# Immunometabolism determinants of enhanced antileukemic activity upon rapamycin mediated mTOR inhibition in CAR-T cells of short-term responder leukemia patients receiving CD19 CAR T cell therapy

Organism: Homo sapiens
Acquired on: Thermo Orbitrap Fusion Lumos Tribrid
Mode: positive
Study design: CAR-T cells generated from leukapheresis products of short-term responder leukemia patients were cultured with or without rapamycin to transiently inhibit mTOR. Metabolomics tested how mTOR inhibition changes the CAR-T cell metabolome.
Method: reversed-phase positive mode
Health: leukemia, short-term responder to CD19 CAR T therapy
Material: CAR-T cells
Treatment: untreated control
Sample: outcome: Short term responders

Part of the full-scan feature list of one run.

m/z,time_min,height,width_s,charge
477.4668,15.98,5.8e5,6,-
167.0703,15.98,5.8e5,5,-
496.3116,15.98,5.6e5,9,-
439.3791,15.98,5.4e5,4,-
538.3221,15.98,4.7e5,4,-
302.1965,15.99,2.2e6,89,-
334.1861,15.99,2.0e6,109,-
241.1436,15.99,1.3e6,72,-
135.1168,15.99,1.1e6,144,-
432.2958,15.99,1.1e6,50,-
332.2432,15.99,8.5e5,64,-
536.3434,15.99,6.2e5,7,-
449.2924,15.99,6.0e5,6,-
439.2715,15.99,5.7e5,5,-
395.1678,15.99,5.0e5,8,-
277.1795,15.99,4.6e5,14,-
390.2488,16.00,2.1e6,65,-
348.2381,16.00,1.8e6,54,-
165.0910,16.00,1.8e6,148,-
374.2537,16.00,1.6e6,56,-
358.2225,16.00,1.4e6,53,-
464.2853,16.00,1.4e6,41,-
278.1598,16.00,1.3e6,108,-
289.1649,16.00,8.9e5,37,-
207.1379,16.00,8.7e5,78,-
430.2800,16.00,8.5e5,73,-
386.2537,16.00,8.2e5,65,-
407.2445,16.00,7.5e5,6,-
506.3322,16.00,7.2e5,40,-
430.2437,16.00,6.7e5,20,-
299.1855,16.00,6.5e5,15,-
393.2662,16.00,6.3e5,17,-
287.1483,16.00,6.1e5,24,-
285.1321,16.00,6.0e5,11,-
343.2115,16.00,5.8e5,5,-
780.5517,16.00,5.7e5,4,-
470.2595,16.00,5.6e5,6,-
342.2275,16.00,4.6e5,6,-
276.1441,16.00,4.2e5,2,-
153.0910,16.01,1.9e6,170,-
406.2437,16.01,1.6e6,63,-
139.1117,16.01,1.6e6,127,-
105.9536,16.01,1.2e6,37,-
852.2319,16.01,9.8e5,4,-
346.1859,16.01,9.0e5,62,-
411.2763,16.01,6.1e5,7,-
429.2102,16.01,5.5e5,5,-
512.3065,16.01,5.3e5,19,-
278.1750,16.01,4.3e5,9,-
335.2213,16.01,4.3e5,4,-
222.1491,16.02,1.1e6,90,-
290.1965,16.02,9.8e5,72,-
740.5233,16.02,9.2e5,45,-
365.2349,16.02,8.7e5,73,-
465.2466,16.02,7.3e5,4,-
458.2751,16.02,4.8e5,8,-
515.2465,16.03,6.7e5,5,-
465.2861,16.03,6.3e5,4,-
284.1857,16.03,6.2e5,17,-
437.2556,16.03,6.0e5,14,-
313.2374,16.03,5.4e5,14,-
423.2756,16.03,5.2e5,5,-
654.3324,16.04,1.6e6,4,1
637.3057,16.04,1.4e6,4,-
135.0804,16.04,1.1e6,114,-
286.1651,16.04,9.2e5,83,-
384.3473,16.04,6.8e5,7,-
436.2906,16.04,5.4e5,8,-
508.2753,16.04,5.4e5,4,-
473.2813,16.05,1.9e6,4,1
341.3051,16.05,1.3e6,5,-
518.3330,16.05,7.4e5,43,-
438.3788,16.05,6.3e5,5,-
393.2290,16.05,6.3e5,6,-
439.2704,16.05,6.1e5,9,-
458.3843,16.05,5.5e5,7,-
365.1570,16.05,5.1e5,9,-
450.3792,16.06,1.9e6,5,1
433.3522,16.06,6.4e5,3,-
386.2899,16.06,5.7e5,10,-
339.2164,16.06,5.4e5,7,-
1075.3034,16.06,5.4e5,6,-
594.5807,16.06,4.2e5,6,-
274.1650,16.07,2.1e6,101,-
320.1705,16.07,9.4e5,49,-
152.1070,16.07,9.3e5,97,-
406.2801,16.07,9.2e5,69,-
463.4147,16.07,7.4e5,32,-
158.1539,16.07,6.1e5,7,-
300.2536,16.07,5.2e5,5,-
316.2485,16.07,5.1e5,9,-
272.1494,16.08,1.4e6,107,-
432.2593,16.08,1.3e6,83,-
304.2122,16.08,1.2e6,27,-
426.2701,16.08,1.1e6,63,-
338.2175,16.08,9.3e5,71,-
276.1805,16.08,8.6e5,65,-
215.1277,16.08,8.5e5,28,-
336.2382,16.08,7.8e5,56,-
301.1646,16.08,7.7e5,29,-
